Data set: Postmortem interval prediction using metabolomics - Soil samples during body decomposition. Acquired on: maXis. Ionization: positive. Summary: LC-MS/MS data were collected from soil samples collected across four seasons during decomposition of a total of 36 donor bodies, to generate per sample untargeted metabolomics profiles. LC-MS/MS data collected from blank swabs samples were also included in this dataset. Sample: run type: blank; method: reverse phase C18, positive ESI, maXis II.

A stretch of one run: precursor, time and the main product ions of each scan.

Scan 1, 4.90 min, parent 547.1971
198.123 / 47
233.080 / 201
234.008 / 49
245.928 / 28
298.252 / 27
334.885 / 30
336.401 / 38
337.044 / 166
337.102 / 999
338.012 / 26
338.101 / 108
346.750 / 50
347.021 / 30
365.130 / 28
393.104 / 40
481.098 / 35
482.051 / 34

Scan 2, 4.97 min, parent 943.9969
338.089 / 72
338.114 / 118
339.114 / 49
366.168 / 29
379.062 / 62
435.065 / 55
449.028 / 32
453.131 / 84
612.812 / 94
632.856 / 29
643.893 / 29
663.362 / 67
664.051 / 55
664.327 / 57
741.102 / 35
883.350 / 64
927.520 / 74
943.991 / 999

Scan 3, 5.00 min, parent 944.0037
337.082 / 593
338.093 / 796
377.111 / 711
404.109 / 745
434.240 / 626
460.885 / 559
514.859 / 745
515.250 / 610
515.328 / 542
536.079 / 643
551.976 / 830
594.922 / 576
626.924 / 559
628.977 / 728
632.950 / 999
663.367 / 914
737.150 / 542
769.059 / 677

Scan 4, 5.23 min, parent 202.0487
199.966 / 145
202.049 / 999

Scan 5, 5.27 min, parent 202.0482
165.165 / 76
178.984 / 30
188.130 / 96
202.049 / 999

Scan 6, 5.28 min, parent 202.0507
90.950 / 217
164.212 / 217
169.087 / 638
169.930 / 192
174.054 / 698
175.113 / 999

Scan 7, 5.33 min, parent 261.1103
135.383 / 29
261.110 / 999

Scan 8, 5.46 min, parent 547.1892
189.045 / 25
204.053 / 30
215.027 / 42
229.075 / 27
233.079 / 154
234.022 / 45
315.026 / 37
321.918 / 47
330.146 / 35
336.157 / 37
337.106 / 999
338.103 / 238
339.052 / 45
400.067 / 33
407.081 / 50
544.123 / 26

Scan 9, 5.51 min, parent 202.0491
161.978 / 641
178.968 / 999

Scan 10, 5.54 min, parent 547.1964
225.019 / 40
233.036 / 33
233.083 / 115
234.086 / 22
234.795 / 25
235.092 / 30
257.055 / 21
336.980 / 21
337.033 / 42
337.102 / 999
338.110 / 125
341.374 / 33
486.973 / 37
509.014 / 35

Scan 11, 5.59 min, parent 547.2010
232.923 / 27
233.034 / 58
233.073 / 91
234.086 / 60
244.923 / 23
301.683 / 44
314.149 / 27
336.775 / 51
336.991 / 46
337.060 / 190
337.103 / 999
338.116 / 144
339.095 / 45
365.130 / 30
378.076 / 37
407.061 / 41
526.982 / 46

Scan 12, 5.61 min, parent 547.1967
171.116 / 26
233.025 / 27
233.069 / 140
267.052 / 26
310.965 / 27
337.021 / 74
337.106 / 999
337.162 / 27
337.993 / 39
338.042 / 61
338.111 / 148
339.113 / 66
365.127 / 23
370.947 / 36
370.991 / 27
371.037 / 26
399.136 / 28
434.860 / 25

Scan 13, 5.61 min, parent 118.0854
118.055 / 214
118.089 / 999

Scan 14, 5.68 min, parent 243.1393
99.083 / 159
147.045 / 96
197.011 / 138
208.138 / 149
219.012 / 119
225.184 / 159
238.024 / 93
243.136 / 999

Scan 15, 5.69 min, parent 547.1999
198.250 / 36
221.144 / 39
233.072 / 117
234.072 / 49
234.997 / 53
250.920 / 76
267.172 / 49
314.996 / 30
317.990 / 29
332.870 / 28
336.080 / 49
336.995 / 31
337.100 / 999
337.995 / 37
338.097 / 139
338.145 / 31
340.715 / 27
407.038 / 35

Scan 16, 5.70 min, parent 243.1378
203.004 / 158
243.136 / 999

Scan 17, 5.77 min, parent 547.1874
198.877 / 31
233.041 / 52
233.084 / 134
277.094 / 59
281.148 / 31
337.030 / 30
337.104 / 999
338.089 / 136
338.112 / 213
339.104 / 62
347.233 / 27
353.085 / 33
375.065 / 28
448.116 / 36
486.930 / 28
491.074 / 31

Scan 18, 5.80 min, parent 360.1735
163.031 / 121
163.075 / 999
164.084 / 114
236.976 / 42
253.003 / 117
259.096 / 98
318.195 / 84
321.234 / 93
333.066 / 42

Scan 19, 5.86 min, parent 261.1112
75.036 / 999

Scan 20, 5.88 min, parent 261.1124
124.123 / 129
194.940 / 90
208.229 / 98
210.934 / 102
220.059 / 125
223.819 / 71
261.112 / 999

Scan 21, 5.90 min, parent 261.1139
161.111 / 129
192.990 / 145
261.111 / 999

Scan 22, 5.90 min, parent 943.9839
134.157 / 56
244.876 / 145
245.152 / 142
255.118 / 207
337.041 / 106
337.108 / 118
458.885 / 86
512.142 / 65
586.320 / 106
597.363 / 77
626.876 / 124
633.076 / 133
720.948 / 74
767.254 / 95
928.555 / 56
941.145 / 83
942.100 / 92
943.979 / 999

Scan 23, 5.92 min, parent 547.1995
124.025 / 98
209.987 / 21
222.893 / 41
233.042 / 60
233.076 / 90
251.050 / 39
336.991 / 49
337.014 / 34
337.105 / 999
338.095 / 114
338.123 / 116
339.113 / 83
365.105 / 54
382.089 / 22
422.924 / 27
441.102 / 26
505.204 / 54
514.160 / 35

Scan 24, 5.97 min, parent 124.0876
124.060 / 360
124.088 / 999

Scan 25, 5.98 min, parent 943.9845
109.065 / 92
163.071 / 102
201.133 / 90
255.028 / 117
289.039 / 100
337.112 / 76
338.121 / 92
357.198 / 60
365.113 / 80
423.817 / 36
459.119 / 74
491.661 / 60
677.969 / 64
722.911 / 66
827.125 / 36
864.489 / 46
943.987 / 999

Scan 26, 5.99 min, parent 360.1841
105.020 / 113
163.042 / 195
163.076 / 999
164.064 / 195
176.863 / 39
184.054 / 72
192.183 / 104
227.194 / 84
302.835 / 86
339.104 / 100

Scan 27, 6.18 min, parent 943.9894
91.037 / 105
266.165 / 47
327.001 / 129
334.192 / 41
337.095 / 84
337.114 / 68
338.092 / 70
365.090 / 111
473.264 / 60
596.350 / 95
601.333 / 111
605.290 / 70
629.256 / 99
825.101 / 70
839.841 / 80
918.581 / 62
940.335 / 74
943.982 / 999

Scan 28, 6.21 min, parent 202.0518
95.083 / 202
101.056 / 180
177.977 / 176
202.052 / 999

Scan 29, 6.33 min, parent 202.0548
122.059 / 310
179.000 / 999

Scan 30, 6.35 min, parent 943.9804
159.079 / 56
211.999 / 51
289.016 / 53
300.162 / 71
337.097 / 73
338.103 / 52
365.094 / 47
366.123 / 77
385.136 / 43
396.094 / 48
433.000 / 42
480.557 / 43
567.788 / 67
571.807 / 40
694.466 / 41
922.311 / 53
929.035 / 47
943.993 / 999
